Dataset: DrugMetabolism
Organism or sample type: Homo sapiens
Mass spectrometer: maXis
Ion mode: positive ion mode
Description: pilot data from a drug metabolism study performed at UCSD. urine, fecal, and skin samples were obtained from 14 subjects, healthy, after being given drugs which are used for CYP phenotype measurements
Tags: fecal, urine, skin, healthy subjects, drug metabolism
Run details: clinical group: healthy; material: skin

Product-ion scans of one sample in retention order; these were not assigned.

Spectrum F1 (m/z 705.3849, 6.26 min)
705.3801;57  703.5026;9  702.7993;9  453.1866;7  401.0841;7  367.1415;7  366.1394;11  365.1365;100  332.1447;6  309.2354;8  233.1693;13  175.1332;8  157.0714;7  133.0829;8

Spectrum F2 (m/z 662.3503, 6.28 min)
662.3594;100  659.6176;12  659.4949;14  607.3898;22  602.5120;11  582.4628;13  581.4614;18  551.3300;15  495.2694;12  489.1181;15  439.2065;17  249.1089;10  141.1529;10  133.0784;12

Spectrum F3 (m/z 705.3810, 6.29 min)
705.3800;100  703.5711;4  703.5099;8  701.5767;4  701.4949;4  626.4968;6  585.4280;4  366.1438;10  365.1368;59  273.1938;3  233.1776;4  195.1496;5  193.1233;3  166.1264;6

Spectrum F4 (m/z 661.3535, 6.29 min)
661.3538;100  659.4537;6  620.0128;5  607.3865;10  581.4518;6  551.3138;11  496.2751;10  495.2781;6  371.2258;5  365.1278;6  349.2027;6  343.3156;9  337.0072;6  177.1116;7

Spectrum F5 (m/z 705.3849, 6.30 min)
705.3836;100  703.5405;4  680.3008;3  625.4979;3  587.4753;3  585.4308;5  393.2267;3  366.1342;10  365.1374;51  291.2042;3  247.8293;3  217.1064;3  175.1291;4  115.0721;7

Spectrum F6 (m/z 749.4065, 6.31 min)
749.4070;100  747.6205;4  747.5255;5  747.4291;4  745.5596;7  733.6213;5  670.5087;4  669.5167;7  648.4770;5  608.3835;4  558.7786;6  337.1059;7  233.1970;4  153.0465;4

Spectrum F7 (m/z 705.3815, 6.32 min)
705.3821;100  703.5005;4  703.4583;4  625.4899;7  590.0707;2  395.1997;2  366.1373;3  365.1354;35  344.3293;3  337.1012;2  279.1521;2  250.2296;2  175.1302;3  133.0865;2

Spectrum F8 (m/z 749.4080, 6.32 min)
749.4092;100  746.5515;5  736.5118;4  664.0493;4  649.4362;4  648.4834;6  629.4648;6  417.0504;4  375.2083;4  337.1176;5  320.3333;4  276.6950;4  262.2081;5  235.2154;4

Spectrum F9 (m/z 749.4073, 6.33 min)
749.4081;100  746.0551;4  745.5659;5  745.5056;2  669.5151;10  629.4609;7  607.4669;3  504.0548;2  395.1791;3  363.9122;3  256.9963;4  235.1536;2  234.1781;3  113.1283;3

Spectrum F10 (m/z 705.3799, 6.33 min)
705.3839;96  703.4958;8  626.5241;7  625.4918;8  585.4238;8  415.2598;6  375.1371;7  372.2435;6  366.1359;28  365.1363;100  233.1703;6  195.0898;7  170.0874;6  133.0799;9

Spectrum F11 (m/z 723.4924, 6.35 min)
686.4466;11  685.4357;53  665.4637;20  664.4559;37  663.4540;100  647.4722;19  609.3947;7  608.3951;25  607.3909;58  552.3323;14  551.3296;37  496.2664;5  495.2631;21  439.1960;11

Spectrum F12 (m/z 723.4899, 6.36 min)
686.4417;13  685.4370;29  665.4611;8  664.4585;49  663.4530;100  647.4762;4  608.3947;14  607.3922;32  552.3369;7  551.3274;30  496.2633;4  495.2650;19  439.2024;7  383.1404;4

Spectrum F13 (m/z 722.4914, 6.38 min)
686.4289;9  685.4346;23  665.4609;7  664.4574;54  663.4546;100  609.3926;4  608.3984;23  607.3922;51  552.3323;14  551.3300;31  496.2677;10  495.2654;29  439.2020;14  383.1422;7

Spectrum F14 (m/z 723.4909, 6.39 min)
686.4376;13  685.4348;35  665.4573;11  664.4602;47  663.4539;100  608.3956;15  607.3899;50  552.3320;15  551.3297;46  496.2688;7  495.2657;28  439.2051;10  383.1390;6  327.0739;5

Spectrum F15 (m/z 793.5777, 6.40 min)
349.2586;32  320.2342;21  291.2171;45  262.1931;43  233.1746;100  204.1523;59  195.1438;22  175.1298;74  166.1247;32  137.1041;41  117.0866;60  115.0722;31  108.0830;33  99.0761;39

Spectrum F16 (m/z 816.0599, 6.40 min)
816.0592;100  814.5463;12  814.0756;3  813.6059;3  813.0790;4  735.5211;5  621.4189;3  563.3801;3  551.3282;3  360.2485;2  355.0690;3  337.1045;4  186.1211;4  133.0829;2

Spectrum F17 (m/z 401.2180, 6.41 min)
399.3122;42  387.0168;11  373.1932;10  360.2001;9  354.1792;27  353.6798;29  353.1808;35  352.6783;100  349.0035;8  347.9949;13  289.9562;10  278.0786;9  199.0698;22  133.9639;9

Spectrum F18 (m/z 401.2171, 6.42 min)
399.3201;13  399.3055;11  390.2126;10  389.7053;34  378.0018;10  367.9981;14  353.6770;41  353.1856;52  352.6769;100  309.9862;10  237.1108;10  163.0708;31  115.9614;14  101.0911;11

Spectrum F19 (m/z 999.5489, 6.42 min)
686.4391;9  685.4335;20  417.1980;2  338.1073;20  337.1046;100

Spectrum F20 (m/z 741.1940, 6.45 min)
505.1080;36  504.1091;30  503.1085;81  430.0873;29  429.0883;45  416.0414;28  415.0329;21  359.0311;49  356.0776;23  355.0686;30  301.0716;23  300.0619;33  299.0621;100  281.0528;27

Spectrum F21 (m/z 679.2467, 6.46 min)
677.4842;3  676.5238;2  664.4568;3  663.4441;6  551.3166;2  367.1451;2  366.1399;33  365.1359;100  338.1081;9  337.1041;48

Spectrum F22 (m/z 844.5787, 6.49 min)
844.5807;100  842.6223;20  842.0946;28  840.6027;11  824.5771;9  735.4773;10  563.3726;9  497.4603;9  457.7832;11  413.2255;9  371.1059;11  366.1409;14  217.1076;8  215.1484;10

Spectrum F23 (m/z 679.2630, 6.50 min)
677.4227;3  663.4683;2  421.3145;2  367.1437;4  366.1438;19  365.1368;100  338.1058;15  337.1039;43

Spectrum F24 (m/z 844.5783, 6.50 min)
844.5826;100  842.6094;8  842.5354;6  842.0973;12  841.5914;11  840.6220;8  763.0319;8  658.4528;8  583.4977;6  436.1630;6  323.9015;7  214.1344;7  115.0695;6  95.0759;6

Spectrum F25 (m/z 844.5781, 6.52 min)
844.5833;100  842.5891;5  841.5973;3  830.3477;3  748.5787;2  735.7034;3  619.4016;3  531.4561;2  511.3113;2  449.2932;2  365.1458;4  360.2926;3  186.1151;3  97.0608;3

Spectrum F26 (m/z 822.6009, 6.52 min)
349.2607;14  320.2438;18  291.2180;48  271.1984;16  262.1956;24  233.1732;100  204.1551;38  175.1312;67  166.1282;19  157.1200;20  137.1052;17  117.0894;50  108.0805;19  101.0906;20

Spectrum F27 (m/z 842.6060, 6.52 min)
841.0917;76  837.2651;37  800.5144;36  734.8392;34  505.3335;35  397.2164;39  365.1363;100  320.7416;35  311.1351;34  289.1203;54  285.2771;36  206.1364;47  160.1372;33  109.0825;41

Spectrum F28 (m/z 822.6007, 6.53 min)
349.2645;33  291.2117;35  262.1908;39  233.1745;68  204.1509;52  175.1330;100  166.1216;46  159.1339;25  157.1210;25  137.1034;64  117.0864;47  115.0713;57  108.0823;33  87.0411;23

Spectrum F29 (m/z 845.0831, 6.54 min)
845.0840;100  843.5726;20  843.1036;11  842.7330;3  842.6127;5  842.1036;11  819.6957;4  737.5233;4  679.4606;3  366.1313;3  337.1138;4  273.1901;3  182.0630;4  101.0925;5

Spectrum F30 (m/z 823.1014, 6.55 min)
349.2599;30  291.2170;54  262.1931;56  233.1734;100  204.1537;52  175.1306;73  166.1264;32  159.1344;27  157.1206;31  137.1042;58  117.0858;58  115.0722;29  108.0835;32  99.0741;25

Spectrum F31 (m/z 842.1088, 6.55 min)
842.1071;100  834.6024;40  834.1213;29  796.5222;33  794.7526;30  792.1842;30  525.3831;26  525.3479;42  505.3364;26  273.2024;25  261.1614;35  247.1899;25  157.1203;55  115.0728;33

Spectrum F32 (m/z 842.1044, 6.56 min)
842.1060;100  839.7413;39  679.4714;36  621.4226;35  563.3793;34  535.4562;37  535.3983;39  496.4142;36  446.3030;39  262.2217;39  234.1840;34  233.1744;53  186.1228;47  156.0961;48

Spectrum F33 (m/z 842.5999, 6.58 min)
842.6097;100  837.7277;43  796.5775;43  795.5759;53  679.4606;44  621.4214;36  578.5167;32  441.6701;39  365.1408;59  337.1034;35  291.2195;41  253.2066;39  177.1207;32  87.0459;32

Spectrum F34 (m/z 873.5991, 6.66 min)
873.6031;100  871.7123;19  871.6464;18  863.1011;10  737.5129;17  583.3848;11  554.8889;11  466.7900;11  409.2704;11  311.2820;10  207.1391;15  197.0868;10  177.1153;10  99.0744;17

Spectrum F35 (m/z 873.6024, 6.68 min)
873.5983;100  871.6286;8  698.4663;4  621.4140;5  497.3380;5  447.2895;4  411.2453;4  352.2495;6  337.1041;6  302.2061;4  283.2636;6  233.1598;5  217.1130;4  117.0885;9

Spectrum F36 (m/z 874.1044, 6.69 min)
874.1041;100  872.5975;36  872.1253;6  871.6283;11  871.1211;12  863.6826;5  505.3335;6  467.8170;6  467.3073;9  447.2881;7  409.2738;6  304.2156;5  267.1682;5  206.1384;6

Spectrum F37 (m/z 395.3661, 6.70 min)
393.1990;66  337.1272;33  275.2713;65  255.2061;28  247.2442;66  189.0726;33  175.0065;30  159.1119;100  148.1114;28  133.0974;36  125.1274;31  112.1156;69  85.0980;49  81.0636;50

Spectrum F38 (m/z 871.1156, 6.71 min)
871.1249;100  829.9904;59  793.1856;50  738.5126;53  583.4020;83  577.5052;47  520.3346;50  496.3246;51  383.9417;61  331.2322;59  302.7061;46  294.1761;53  159.1331;47  101.0891;77

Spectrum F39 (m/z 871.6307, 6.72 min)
679.4674;47  621.4229;51  619.4146;44  563.3726;47  505.3445;65  429.2842;87  389.2632;66  363.9118;45  337.0990;44  331.7357;51  325.2177;100  274.1896;49  233.1769;48  99.0789;61

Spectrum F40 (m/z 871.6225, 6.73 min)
871.6203;100  870.1119;27  737.5092;33  691.4852;23  505.3367;32  487.3253;31  467.8123;27  467.2993;26  380.2490;28  364.2577;22  302.2060;62  175.1327;27  157.1141;39  99.0758;28

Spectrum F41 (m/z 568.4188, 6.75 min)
566.5726;30  565.5755;41  565.3680;20  412.3608;20  411.3611;100  327.3338;15  299.3152;13  175.1323;18  157.1199;15  137.1049;42  117.0862;38  108.0825;89  99.0762;27  87.0378;13

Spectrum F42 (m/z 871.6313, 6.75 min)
871.6315;100  824.2141;41  795.5443;56  738.4976;41  737.5034;80  583.9092;39  505.3356;63  447.2863;51  437.7907;52  351.2209;39  331.2072;39  197.1178;72  186.1193;41  159.1334;48

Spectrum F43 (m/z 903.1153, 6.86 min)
903.1210;100  901.5848;40  900.6488;20  891.2552;16  849.5969;15  642.4517;20  447.2936;15  417.1488;16  290.1558;15  273.1853;16  244.1163;14  185.1158;14  125.0772;15  117.0931;17

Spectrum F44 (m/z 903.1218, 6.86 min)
903.1248;100  901.6172;34  901.3274;9  900.6328;19  900.1487;8  899.6357;7  621.4216;7  549.4824;8  462.8768;8  267.1733;7  255.1440;7  209.1767;8  157.0959;7  87.0372;11

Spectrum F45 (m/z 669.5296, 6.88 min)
669.5240;100  667.5443;6  667.2958;6  648.6860;6  365.1371;13  353.1497;6  337.1021;7  325.2077;6  295.1530;6  270.1572;7  261.1377;6  233.1536;11  193.0749;7  133.0845;6

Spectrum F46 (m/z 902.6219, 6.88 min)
902.6235;100  900.6046;13  900.1649;12  899.9586;4  899.6396;12  634.0387;5  622.4222;6  621.4101;4  595.2916;5  568.8716;4  563.3676;5  367.8200;5  302.1989;5  117.0825;9

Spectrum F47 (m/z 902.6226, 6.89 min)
902.6182;100  900.6382;17  900.1408;6  899.6456;8  713.3828;6  562.3047;5  481.0940;6  331.2344;7  215.1332;5  207.0497;5  195.0920;5  173.1105;10  108.0831;6  101.0896;6

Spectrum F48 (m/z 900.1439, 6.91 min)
900.1479;67  898.1744;30  872.4922;26  853.5779;28  680.4636;28  622.4178;28  573.4125;26  563.3676;44  268.0968;28  243.1565;25  206.1425;34  124.0833;25  118.0911;29  117.0866;100

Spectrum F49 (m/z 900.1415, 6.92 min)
900.1392;100  898.1593;40  897.6494;32  837.7797;26  563.3915;28  523.4692;40  513.2322;27  447.2838;31  407.2969;25  302.2090;37  273.1811;27  234.1837;40  175.1318;37  117.0844;40

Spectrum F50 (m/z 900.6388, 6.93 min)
898.9180;49  898.6923;86  898.4495;57  898.1802;73  861.9748;51  621.4141;65  505.3434;54  429.2664;57  389.2617;60  302.2013;73  244.1644;100  175.1267;54  166.1238;89  99.0768;86

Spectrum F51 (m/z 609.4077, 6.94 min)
609.4075;100  607.5753;14  559.9588;12  349.1911;15  337.1086;15  328.1816;16  327.3145;11  295.1511;14  262.1339;18  244.1620;16  193.7704;12  161.0174;12  156.0757;11  101.0918;15

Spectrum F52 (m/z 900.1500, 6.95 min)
900.1492;100  892.6286;25  852.8067;24  777.0376;25  679.4641;39  621.4368;22  506.3384;30  505.3298;29  447.2975;31  302.2104;25  244.1667;32  233.1769;24  175.1286;31  157.1219;21

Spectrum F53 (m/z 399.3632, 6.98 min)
399.3659;100  388.0019;16  387.0091;34  378.0029;71  377.0091;12  373.9617;12  368.9933;10  368.2304;10  368.0020;21  357.9929;16  356.9955;11  352.6737;12  299.1621;22  199.0708;16

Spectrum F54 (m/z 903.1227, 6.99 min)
903.1267;100  901.1486;5  900.6420;12  900.1357;6  853.5886;3  679.4594;4  564.3730;4  563.3710;3  545.2087;3  505.3284;3  389.7733;3  389.2531;5  273.1845;4  231.1122;3

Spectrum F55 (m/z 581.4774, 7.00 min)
581.4767;100  579.6608;7  579.2734;6  578.6681;11  578.5428;8  559.0380;6  558.0219;18  555.1648;5  407.1089;5  279.2614;6  263.1999;6  260.0896;6  213.1143;5  158.9895;6

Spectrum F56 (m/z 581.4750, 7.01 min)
581.4788;100  579.6525;18  578.7960;5  578.7208;6  578.6634;12  565.4875;6  558.0302;7  541.8000;6  466.9388;8  411.3452;7  381.6721;6  251.0842;8  189.9969;5  87.0385;6

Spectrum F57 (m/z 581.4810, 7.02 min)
579.6658;100  579.5698;36  579.3099;43  578.6633;92  558.0227;67  535.4839;31  495.9979;37  431.3303;42  424.1961;54  412.3701;52  411.3651;48  393.3457;30  217.1070;29  199.1371;38

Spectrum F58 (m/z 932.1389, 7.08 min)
932.1418;100  930.6310;19  930.1752;8  929.6696;22  929.3876;8  929.1644;15  729.9931;8  647.3495;6  584.3542;6  427.1849;8  389.2509;7  233.1768;7  223.0594;7  99.0737;6

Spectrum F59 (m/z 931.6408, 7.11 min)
931.6457;100  929.9167;4  929.6640;15  929.1630;10  913.3559;4  853.5930;5  563.5208;4  506.3420;4  418.2859;5  351.2453;4  279.1606;4  206.1496;5  186.1315;5  113.0644;5

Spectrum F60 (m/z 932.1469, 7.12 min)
932.1434;100  930.6308;18  929.6751;9  929.1602;23  911.6292;4  796.5491;3  621.4144;4  563.3776;4  435.0159;3  398.3980;4  389.2696;6  215.1431;4  117.0879;3  87.0365;3

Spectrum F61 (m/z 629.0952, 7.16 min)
629.0931;100  627.2626;14  602.5057;15  585.0874;13  505.3289;15  495.0104;16  461.9855;14  438.2888;17  329.1885;12  267.1894;16  231.0517;12  203.1095;13  157.0919;15  87.0389;15

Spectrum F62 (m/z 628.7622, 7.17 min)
628.7568;100  627.2506;15  625.0448;17  496.8088;12  387.2371;11  386.2109;11  357.2060;14  328.1847;10  271.8266;10  251.8132;10  251.0470;11  244.1663;13  233.1096;11  177.0693;10

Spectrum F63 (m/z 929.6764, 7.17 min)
929.6666;100  909.5298;17  621.4254;41  563.3852;26  506.3777;15  494.6880;14  474.3414;15  389.2468;17  372.1055;34  298.0228;14  233.1667;17  215.1532;15  175.1313;31  101.0944;17

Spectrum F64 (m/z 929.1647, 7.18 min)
929.1658;100  927.2054;20  912.6389;25  868.6318;18  853.5779;26  679.4557;42  549.5005;27  429.0850;23  415.0483;19  398.2935;18  355.0511;18  203.1063;19  186.1213;69  117.0878;51

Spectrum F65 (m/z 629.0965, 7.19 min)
629.0916;100  625.5010;12  582.3358;14  444.7650;13  371.7401;12  355.1871;12  307.1015;15  289.0685;16  247.8277;20  233.1718;21  217.1087;15  193.7710;20  186.1228;24  155.0746;24

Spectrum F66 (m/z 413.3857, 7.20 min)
394.3498;55  371.7470;72  351.1173;66  281.1366;72  270.2302;66  253.0856;60  219.1733;60  192.9980;55  162.0496;60  149.0591;70  148.9591;55  135.1204;66  121.0978;66  109.0605;100

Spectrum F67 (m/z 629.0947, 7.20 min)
629.0943;100  622.0553;9  498.1814;12  440.9488;10  341.0626;12  313.1566;9  233.9899;8  233.1140;10  232.8014;9  232.1156;9  217.1842;11  195.1533;10  193.7701;11  80.9468;9

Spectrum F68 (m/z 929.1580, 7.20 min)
929.1707;100  921.1503;49  679.4512;31  661.4468;56  622.4235;33  554.3443;28  449.0914;38  356.0721;38  337.7580;34  302.2142;37  290.7239;33  215.1508;32  158.9863;59  101.0908;31

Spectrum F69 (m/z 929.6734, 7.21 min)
919.9296;45  911.6193;61  795.5472;53  680.4599;45  679.4562;61  621.4211;47  563.3785;59  418.2855;52  357.0669;45  331.2013;69  273.1853;100  246.0324;59  244.1650;56  157.1168;94

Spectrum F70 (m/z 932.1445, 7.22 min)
932.1428;100  930.1766;6  929.7120;5  929.6686;7  929.1675;11  911.6386;5  737.4960;4  613.4637;5  549.4838;3  413.3954;3  327.1105;3  318.1780;3  233.1450;4  175.1275;5

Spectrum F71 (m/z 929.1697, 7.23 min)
929.1702;100  925.4229;47  853.5759;84  680.4575;41  679.4570;55  651.3797;40  563.3744;55  537.5016;46  505.3472;45  427.2763;48  371.1168;40  331.7233;40  299.0628;65  215.1417;67

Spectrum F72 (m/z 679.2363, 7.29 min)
677.4934;3  459.2474;2  367.3195;2  366.1413;19  365.2634;2  365.1375;100  364.8799;2  338.1122;10  337.1046;53  273.0524;3  257.8161;2  189.0207;2  129.0866;2  116.0731;2

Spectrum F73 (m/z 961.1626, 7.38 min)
961.1656;100  959.6568;6  959.0405;10  957.9955;16  735.5468;7  549.4008;6  394.0087;7  389.2646;9  314.0163;6  309.2384;6  302.2312;8  293.2085;7  291.7164;6  223.0147;5

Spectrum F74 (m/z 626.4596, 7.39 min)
624.0349;23  623.0304;100  622.0229;5  559.0263;4  541.0064;11  478.9938;3  476.9911;3  458.9844;2  456.9863;3  267.9404;2  247.9368;4  245.9311;6  175.1360;2  166.1221;3

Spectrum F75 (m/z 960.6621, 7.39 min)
960.6609;100  958.6765;6  958.6121;5  958.1797;5  957.6553;7  953.7382;5  775.3829;5  635.0363;5  563.3756;5  365.1333;5  331.2198;5  269.2509;4  157.0083;5  149.0340;5

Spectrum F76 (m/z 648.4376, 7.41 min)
648.4431;22  541.0049;2  539.2713;2  520.0405;3  364.2473;2  338.1060;14  337.1055;100  337.0149;2  327.2386;2  271.8333;2  249.0485;2  175.1333;3

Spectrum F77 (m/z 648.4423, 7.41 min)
648.4420;20  617.5457;2  544.7262;2  523.2729;2  363.9041;3  339.1104;3  338.1080;16  337.1035;100  305.8709;5  290.8405;3  247.8268;2  195.1409;2  186.1260;2  99.0732;2

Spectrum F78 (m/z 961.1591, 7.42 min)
961.1609;100  959.2531;3  958.6907;7  958.1917;5  930.6960;3  868.0100;3  679.4365;4  431.0469;4  389.2574;5  371.0906;3  289.1525;4  284.8099;3  157.1206;3  107.0752;4

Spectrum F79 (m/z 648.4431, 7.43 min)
648.4409;38  561.9306;2  338.1096;11  337.1051;100  266.2793;2  253.1846;2  203.0980;3  155.0763;2  132.0754;2  125.0098;2  109.0933;2  101.0917;3  87.0385;2

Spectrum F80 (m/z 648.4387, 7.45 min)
648.4390;35  645.6864;3  555.1074;3  423.1907;3  338.1049;11  337.1039;100  286.8580;2  215.8415;2  173.0796;2  152.9982;2  117.0877;4

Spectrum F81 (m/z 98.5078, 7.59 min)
96.0049;59  95.0038;10  90.9435;14  86.9984;100  86.0017;7  77.9935;12

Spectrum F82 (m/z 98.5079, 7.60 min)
97.0069;21  96.0038;72  90.9412;19  88.0169;7  87.9629;6  86.9996;100  77.9920;13

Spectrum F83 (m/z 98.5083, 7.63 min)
97.0054;6  96.0052;48  88.0023;14  87.0001;100  81.9545;7  77.9834;6

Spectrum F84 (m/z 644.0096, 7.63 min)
644.0074;100  629.1823;9  598.6335;10  575.3681;8  563.1819;10  556.3940;8  537.6992;9  537.6564;11  526.7231;9  501.7551;9  499.4086;11  484.4355;8  470.3714;10  157.9688;8
